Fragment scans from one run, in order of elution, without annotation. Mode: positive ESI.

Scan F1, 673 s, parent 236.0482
[(84.959 261) (97.009 296) (105.038 261) (116.959 235) (125.005 1000) (133.948 270) (149.013 270) (152.998 600) (153.957 235) (154.969 278) (159.067 261) (164.010 252) (166.105 287) (172.973 261) (173.080 270) (174.986 530) (175.011 244) (175.029 244) (176.983 722) (177.935 296) (184.937 278) (195.014 530) (198.074 261) (201.056 252) (202.969 252) (211.920 244) (216.042 270) (218.022 244)]

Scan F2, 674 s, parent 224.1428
[(80.062 57) (84.958 71) (89.047 79) (91.055 251) (92.061 115) (93.069 541) (93.078 166) (103.052 140) (116.997 57) (119.048 99) (120.055 67) (121.064 217) (121.073 126) (122.074 130) (132.943 55) (132.959 55) (137.053 65) (137.974 63) (146.976 57) (148.985 55) (163.015 73) (165.056 1000) (166.059 101) (171.980 57) (177.951 79) (178.984 75) (179.121 61) (183.068 75)]

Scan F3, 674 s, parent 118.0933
[(98.031 72) (99.950 160) (105.033 184) (105.079 72) (106.867 112) (106.953 168) (107.075 240) (109.003 72) (118.094 1000)]

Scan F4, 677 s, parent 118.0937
[(77.921 588) (96.003 265) (96.087 324) (99.946 1000) (102.055 912) (105.046 941) (113.113 324)]

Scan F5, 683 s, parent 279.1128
[(84.958 104) (105.961 104) (135.946 133) (136.956 123) (148.988 168) (149.021 1000) (153.955 263) (153.967 177) (158.974 168) (162.969 244) (172.034 149) (176.982 503) (178.968 133) (178.999 408) (194.989 139) (195.000 180) (201.048 475) (203.001 158) (205.017 263) (214.999 108) (219.032 180) (219.055 734) (223.037 104) (236.033 184) (238.049 133) (249.905 114) (253.014 123) (261.131 114)]

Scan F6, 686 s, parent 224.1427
[(71.927 57) (91.054 576) (93.070 775) (94.073 104) (97.006 64) (103.057 131) (111.078 57) (120.055 57) (121.066 256) (121.082 113) (122.061 51) (132.966 55) (135.049 84) (139.032 53) (149.024 227) (151.072 51) (151.967 61) (159.024 59) (163.987 62) (164.075 57) (165.055 1000) (165.090 61) (166.057 100) (166.087 57) (177.958 61) (178.125 96) (178.990 51) (206.119 55)]

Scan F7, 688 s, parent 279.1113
[(90.946 222) (131.981 114) (136.950 173) (148.988 182) (149.024 460) (153.069 163) (153.954 365) (155.084 114) (158.971 186) (167.034 196) (173.050 225) (176.983 1000) (177.012 182) (179.001 153) (185.971 114) (187.090 117) (194.993 209) (199.038 117) (199.999 179) (201.045 173) (202.994 192) (205.018 134) (218.960 173) (219.055 639) (219.114 130) (236.026 153) (240.969 127) (260.889 117)]

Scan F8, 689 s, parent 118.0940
[(103.056 267) (107.965 233) (108.037 933) (111.967 1000) (113.962 900)]

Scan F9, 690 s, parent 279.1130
[(85.943 105) (121.028 99) (128.061 144) (131.953 109) (135.947 188) (138.960 105) (148.990 230) (148.998 102) (149.023 1000) (153.074 214) (153.956 297) (154.073 102) (155.086 99) (158.970 297) (163.965 102) (171.036 157) (173.058 144) (174.984 102) (176.986 444) (177.976 198) (177.986 425) (178.999 374) (195.998 268) (202.036 105) (202.998 137) (219.058 527) (272.937 102) (279.115 428)]

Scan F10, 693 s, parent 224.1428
[(79.054 220) (91.053 854) (91.069 122) (92.059 118) (92.069 83) (93.045 106) (93.070 1000) (94.069 181) (108.108 122) (118.045 236) (120.056 496) (121.068 815) (134.990 146) (135.968 138) (138.972 142) (147.113 126) (153.965 91) (160.082 95) (165.035 102) (165.056 937) (166.055 307) (176.029 87) (178.084 91) (178.125 106) (179.019 114) (179.983 87) (180.176 114) (196.981 95)]

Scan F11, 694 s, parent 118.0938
[(88.077 163) (95.988 325) (105.038 697) (108.912 395) (113.960 1000)]

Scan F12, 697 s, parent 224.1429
[(74.016 170) (77.037 98) (79.060 87) (91.055 1000) (91.100 94) (93.069 562) (93.076 570) (95.047 91) (103.055 313) (105.044 128) (107.060 136) (109.064 219) (115.939 106) (119.049 358) (121.064 577) (125.001 113) (149.111 147) (153.971 121) (163.041 253) (164.081 98) (165.054 822) (166.057 177) (178.958 117) (178.976 102) (180.172 132) (203.045 106) (209.974 98) (214.876 91)]

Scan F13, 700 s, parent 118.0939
[(70.032 245) (87.891 356) (89.038 600) (102.058 822) (104.884 756) (105.038 1000) (110.017 822) (113.958 356) (113.968 622)]

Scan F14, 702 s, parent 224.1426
[(75.023 67) (91.054 414) (91.065 60) (92.057 172) (93.069 855) (93.096 60) (94.076 82) (102.047 165) (103.052 77) (106.038 65) (108.914 60) (119.052 259) (120.057 62) (121.065 137) (136.892 60) (146.064 65) (146.959 62) (155.969 197) (155.977 185) (165.054 1000) (165.068 394) (166.056 194) (178.064 62) (182.094 75) (187.947 60) (195.093 70) (200.969 75) (220.980 62)]

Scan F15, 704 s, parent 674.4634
[(86.095 75) (159.076 71) (184.072 75) (185.099 1000) (185.121 151) (185.137 111) (186.102 512) (186.106 388) (187.114 104) (196.073 78) (200.132 71) (219.877 75) (229.083 215) (230.097 246) (243.156 91) (274.039 71) (295.173 71) (312.202 67) (318.804 69) (366.907 64) (410.728 71) (428.818 78) (489.198 69) (537.560 73) (537.862 67) (630.426 109) (631.345 71) (671.375 73)]

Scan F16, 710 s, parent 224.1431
[(79.054 190) (79.061 104) (89.945 69) (91.030 86) (91.054 263) (93.069 330) (104.061 77) (114.968 123) (119.050 207) (121.065 505) (122.064 69) (134.022 71) (143.074 73) (150.047 69) (155.019 144) (165.054 1000) (165.069 242) (166.060 115) (169.035 136) (169.043 106) (171.032 73) (193.075 86) (194.089 69) (195.092 453) (197.000 69) (197.975 106) (209.013 134) (214.989 155)]

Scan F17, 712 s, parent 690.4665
[(118.087 37) (143.026 20) (168.057 40) (183.083 211) (184.081 28) (184.094 28) (185.085 26) (201.094 1000) (201.116 69) (201.129 25) (202.097 143) (203.091 22) (246.089 76) (610.397 20) (610.426 26) (628.412 99) (629.410 50) (629.417 67) (646.429 81) (647.436 40)]

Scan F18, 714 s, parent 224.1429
[(91.054 712) (93.070 627) (94.076 113) (94.085 54) (102.044 54) (103.057 106) (105.041 54) (109.097 71) (121.001 58) (121.068 453) (146.053 77) (149.024 98) (155.019 58) (155.076 67) (158.010 69) (163.028 54) (163.061 67) (165.006 60) (165.054 1000) (166.059 119) (169.035 219) (170.034 60) (171.018 148) (177.056 107) (177.960 56) (178.070 60) (196.978 309) (214.988 60)]

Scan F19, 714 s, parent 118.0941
[(77.037 143) (96.996 762) (102.063 667) (102.948 643) (105.038 1000) (113.963 690) (114.099 214)]

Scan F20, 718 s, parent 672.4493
[(86.099 52) (118.089 225) (143.026 187) (151.937 59) (159.082 52) (183.087 112) (194.119 53) (201.096 88) (236.141 52) (285.186 100) (379.234 57) (426.219 75) (454.022 60) (488.450 55) (538.130 65) (578.338 56) (595.381 63) (610.404 732) (611.404 326) (611.414 377) (611.468 83) (612.392 72) (628.412 1000) (628.475 57) (629.423 492) (629.447 143) (630.425 109) (670.373 103)]

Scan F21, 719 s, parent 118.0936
[(99.949 595) (107.014 738) (114.043 833) (115.046 1000)]

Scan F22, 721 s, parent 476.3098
[(84.044 203) (121.100 183) (175.126 203) (177.982 183) (179.011 216) (184.087 183) (205.118 196) (207.872 216) (224.083 248) (304.266 490) (305.273 281) (306.004 183) (332.880 196) (335.264 1000) (335.311 366) (336.198 183) (343.070 209) (346.261 235) (376.924 209) (396.929 222) (433.246 203) (433.963 320) (434.811 203) (435.048 229) (439.115 190) (467.745 209) (474.247 196) (474.310 190)]

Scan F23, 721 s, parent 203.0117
[(84.960 1000) (86.955 114) (90.920 90) (93.961 62) (110.065 137) (115.986 128) (116.967 161) (118.944 100) (119.087 95) (127.036 71) (132.963 190) (132.977 109) (133.972 128) (134.983 62) (135.971 137) (138.987 171) (141.088 147) (143.994 95) (148.997 118) (150.956 114) (152.998 133) (154.132 71) (155.975 137) (157.075 123) (162.969 123) (176.985 128) (178.972 232) (192.058 95)]

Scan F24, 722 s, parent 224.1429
[(90.949 49) (91.055 636) (91.107 80) (92.059 134) (93.071 354) (103.053 124) (103.060 83) (119.049 158) (121.062 266) (121.085 43) (136.089 51) (137.000 45) (143.108 53) (145.100 57) (149.023 61) (155.059 53) (155.122 48) (156.986 48) (163.043 48) (164.079 46) (165.054 1000) (167.055 53) (177.007 45) (177.962 48) (191.975 45) (194.085 48) (200.969 49) (217.020 94)]

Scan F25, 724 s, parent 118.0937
[(77.941 690) (93.959 517) (105.039 1000) (108.037 931)]

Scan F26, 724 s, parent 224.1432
[(79.058 84) (84.961 58) (91.054 554) (93.070 395) (94.078 54) (97.101 44) (102.948 41) (103.057 84) (105.033 43) (105.049 44) (119.049 196) (120.053 54) (121.066 207) (122.039 43) (133.955 51) (143.114 41) (143.980 46) (150.969 44) (156.965 44) (156.979 43) (163.083 46) (165.054 1000) (166.060 164) (184.925 51) (186.011 51) (195.095 46) (202.969 43) (209.019 61)]

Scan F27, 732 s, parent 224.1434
[(79.055 181) (84.937 67) (91.055 933) (93.070 530) (94.075 60) (102.042 67) (103.054 137) (112.110 60) (119.048 195) (120.053 65) (121.065 253) (121.082 79) (132.964 77) (133.955 53) (135.050 67) (139.983 53) (148.978 60) (153.967 65) (155.974 172) (156.987 56) (165.055 1000) (165.073 212) (166.058 177) (169.030 53) (182.099 86) (184.969 84) (201.975 67) (216.995 67)]

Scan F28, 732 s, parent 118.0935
[(76.933 571) (78.055 190) (98.976 643) (100.077 643) (103.073 714) (105.035 1000) (106.041 643)]

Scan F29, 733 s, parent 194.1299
[(90.046 60) (95.050 123) (102.066 34) (102.968 75) (105.072 123) (105.082 68) (106.074 97) (106.859 24) (107.049 481) (108.050 111) (118.934 56) (127.005 43) (130.007 60) (133.065 273) (133.076 68) (135.044 1000) (136.049 191) (138.064 72) (138.086 68) (140.970 70) (151.939 48) (165.981 72) (167.022 65) (167.973 53) (179.025 53)]

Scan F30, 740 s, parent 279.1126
[(93.033 75) (123.112 82) (128.068 70) (130.975 133) (131.967 116) (136.953 186) (136.985 85) (148.987 111) (149.024 1000) (153.957 249) (158.980 78) (164.058 87) (171.024 97) (172.909 73) (176.983 310) (177.978 170) (179.001 82) (185.010 80) (195.945 80) (199.988 78) (201.047 182) (203.002 128) (205.033 73) (211.922 78) (219.057 782) (223.021 80) (226.058 78) (238.047 140)]

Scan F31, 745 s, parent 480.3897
[(95.071 418) (160.115 349) (199.930 547) (206.104 558) (208.098 361) (215.883 430) (216.204 442) (221.069 372) (226.888 349) (232.997 349) (235.958 430) (248.050 418) (253.714 395) (254.014 349) (261.153 337) (272.996 407) (304.819 384) (325.815 418) (351.884 465) (399.278 384) (409.052 349) (415.124 349) (432.650 349) (440.878 395) (444.330 976) (458.814 523) (462.341 1000) (463.341 523)]

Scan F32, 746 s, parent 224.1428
[(79.055 146) (90.903 119) (91.055 719) (93.070 562) (93.084 71) (107.946 64) (119.051 173) (121.031 100) (121.048 80) (121.064 558) (122.070 188) (122.073 135) (148.965 71) (149.024 960) (155.006 71) (161.970 126) (163.036 104) (164.071 66) (165.043 201) (165.055 1000) (165.066 148) (166.057 119) (166.988 69) (169.054 69) (187.981 155) (197.046 69) (201.936 69) (203.041 73)]

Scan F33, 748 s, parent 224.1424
[(79.052 98) (89.044 121) (91.053 465) (91.063 212) (93.070 758) (103.058 199) (117.981 249) (119.051 94) (121.060 252) (121.074 94) (122.068 155) (125.068 88) (131.976 88) (132.961 108) (138.953 88) (140.997 104) (148.961 88) (149.020 280) (150.022 128) (155.979 91) (163.020 84) (163.038 84) (165.058 1000) (165.085 94) (177.958 81) (178.125 98) (180.972 101) (222.151 84)]

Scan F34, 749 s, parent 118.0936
[(76.958 118) (91.106 137) (97.011 686) (113.961 1000) (115.966 275)]

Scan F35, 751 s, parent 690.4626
[(143.024 644) (183.081 288) (201.090 381) (201.099 381) (202.102 873) (203.090 441) (236.153 322) (246.098 534) (257.812 263) (313.272 271) (326.075 288) (438.340 314) (536.379 263) (576.401 339) (577.368 356) (587.281 314) (592.389 500) (593.412 398) (618.372 398) (619.402 297) (628.402 398) (628.420 585) (637.353 280) (642.747 297) (646.443 1000) (654.396 712) (672.402 542) (687.580 331)]

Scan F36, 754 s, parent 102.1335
[(83.083 429) (94.946 1000) (99.034 1000) (99.129 857)]

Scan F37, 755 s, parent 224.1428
[(77.036 122) (89.037 52) (91.055 576) (92.057 111) (93.071 708) (103.056 48) (104.056 103) (105.047 53) (115.936 53) (115.963 53) (119.051 78) (119.953 55) (121.065 485) (131.978 50) (132.973 67) (133.973 174) (149.029 52) (155.985 52) (161.974 52) (163.006 50) (163.035 105) (163.065 55) (164.957 59) (165.054 1000) (166.058 115) (174.985 69) (189.919 50) (222.112 61)]

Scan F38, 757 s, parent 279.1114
[(88.957 252) (95.049 276) (100.968 544) (118.987 244) (121.033 276) (129.069 394) (134.984 252) (137.957 244) (146.960 260) (148.987 433) (149.021 677) (153.956 449) (153.969 433) (172.036 370) (176.984 796) (190.986 244) (192.909 276) (194.992 473) (203.004 339) (206.080 276) (214.930 276) (218.000 418) (219.055 1000) (219.070 284) (239.226 268) (246.966 260) (247.917 315) (277.280 268)]

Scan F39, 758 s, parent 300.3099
[(84.958 235) (91.054 235) (125.965 252) (131.976 226) (170.072 339) (173.974 261) (187.958 244) (188.918 226) (192.907 417) (203.910 226) (219.211 235) (225.890 235) (233.902 244) (234.899 261) (235.901 261) (245.964 226) (249.912 252) (253.898 365) (254.151 244) (256.935 330) (259.902 426) (260.965 287) (261.917 469) (264.175 322) (267.194 252) (270.274 235) (282.279 1000) (283.122 261)]

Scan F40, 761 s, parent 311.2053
[(83.048 236) (95.997 220) (130.975 220) (140.887 244) (149.024 409) (178.997 228) (181.051 236) (181.958 260) (191.104 614) (198.963 228) (209.118 1000) (216.964 244) (219.899 228) (223.037 228) (226.892 268) (227.961 260) (231.940 268) (237.113 968) (237.933 236) (238.117 220) (247.951 228) (251.121 228) (260.881 228) (265.915 244) (265.997 236) (293.002 268) (294.164 228) (308.855 220)]

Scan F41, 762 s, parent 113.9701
[(86.939 667) (93.956 727) (98.861 303) (107.010 485) (107.018 758) (111.028 1000)]

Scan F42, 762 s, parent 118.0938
[(88.930 882) (90.951 618) (93.956 529) (96.008 912) (96.941 706) (98.981 794) (111.941 941) (114.047 1000) (116.108 706)]

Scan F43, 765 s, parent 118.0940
[(86.089 532) (99.039 1000) (115.943 617)]

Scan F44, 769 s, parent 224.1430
[(84.961 194) (91.055 696) (91.071 186) (92.052 452) (93.055 171) (93.068 932) (94.040 741) (94.065 357) (95.045 171) (103.054 285) (106.066 148) (119.048 308) (120.045 973) (121.051 624) (121.064 1000) (122.064 175) (123.969 125) (132.042 342) (132.965 152) (147.054 129) (156.990 122) (165.057 936) (171.978 125) (195.096 281) (195.116 137) (197.106 209) (198.093 122) (200.969 171)]

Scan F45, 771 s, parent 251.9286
[(119.951 220) (128.071 246) (133.973 1000) (136.007 254) (150.982 263) (153.000 254) (161.982 288) (169.927 322) (169.947 220) (173.070 246) (175.074 246) (184.957 373) (185.994 220) (193.086 508) (200.053 229) (204.943 246) (205.123 220) (206.894 229) (206.984 229) (216.939 254) (224.911 339) (225.224 246) (226.927 263) (227.924 297) (228.991 237) (242.998 356) (246.935 424) (247.975 229)]

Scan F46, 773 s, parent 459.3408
[(81.072 284) (95.087 414) (99.043 310) (165.164 414) (187.069 379) (220.898 457) (225.125 293) (250.137 310) (270.908 319) (281.982 276) (297.801 284) (305.959 293) (326.813 284) (353.790 405) (357.823 483) (361.119 302) (369.013 328) (382.862 293) (399.159 293) (402.837 474) (403.001 276) (423.287 862) (425.304 422) (425.778 302) (435.156 293) (439.283 379) (441.301 1000) (442.300 655)]

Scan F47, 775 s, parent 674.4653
[(118.086 163) (140.065 69) (143.029 90) (184.090 351) (200.086 71) (201.094 685) (202.101 1000) (246.091 910) (247.088 104) (248.095 86) (375.305 81) (537.376 75) (538.394 76) (539.394 77) (576.395 214) (577.413 158) (579.389 71) (594.415 367) (594.444 88) (595.417 268) (612.403 191) (630.424 389) (631.414 81) (631.438 127) (638.399 341) (638.425 146) (638.525 77) (639.400 183)]

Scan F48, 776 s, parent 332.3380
[(109.064 171) (167.067 188) (172.947 200) (191.876 453) (192.005 194) (208.882 206) (212.931 194) (218.866 212) (220.887 188) (221.900 176) (222.909 182) (228.871 200) (228.970 206) (242.934 188) (248.885 253) (250.956 241) (253.894 194) (266.282 229) (275.092 176) (284.294 506) (284.884 229) (284.923 176) (286.881 1000) (286.949 182) (291.756 212) (296.292 847) (314.036 188) (314.309 706)]

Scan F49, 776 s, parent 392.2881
[(96.077 199) (105.070 252) (108.077 158) (133.102 183) (149.020 312) (165.068 161) (179.085 120) (181.097 151) (182.119 117) (195.117 170) (207.115 170) (209.130 230) (220.123 129) (228.898 151) (235.148 136) (255.013 136) (259.243 221) (260.242 167) (276.264 1000) (276.285 271) (276.303 170) (277.268 262) (278.945 139) (294.943 155) (375.304 858) (375.351 173) (375.373 129) (376.305 148)]

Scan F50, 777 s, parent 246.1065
[(95.085 263) (104.050 148) (111.081 211) (111.949 144) (113.019 134) (114.025 268) (115.031 225) (117.080 148) (127.027 215) (127.964 139) (133.999 134) (137.015 373) (138.025 230) (142.977 158) (143.026 699) (144.973 153) (151.971 234) (153.132 177) (169.071 517) (184.091 1000) (185.087 139) (192.920 148) (202.101 574) (209.941 144) (213.921 254) (223.062 158) (228.891 258) (238.885 158)]

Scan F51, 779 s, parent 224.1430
[(85.050 97) (89.038 81) (91.055 470) (93.068 449) (97.062 86) (103.057 216) (104.055 103) (107.051 97) (115.077 78) (117.981 132) (118.064 73) (119.048 92) (119.055 127) (120.060 86) (121.065 359) (122.069 89) (139.987 84) (143.959 76) (148.959 76) (161.969 165) (163.036 149) (164.950 124) (165.055 1000) (166.058 78) (167.953 81) (177.054 76) (187.964 89) (214.986 84)]
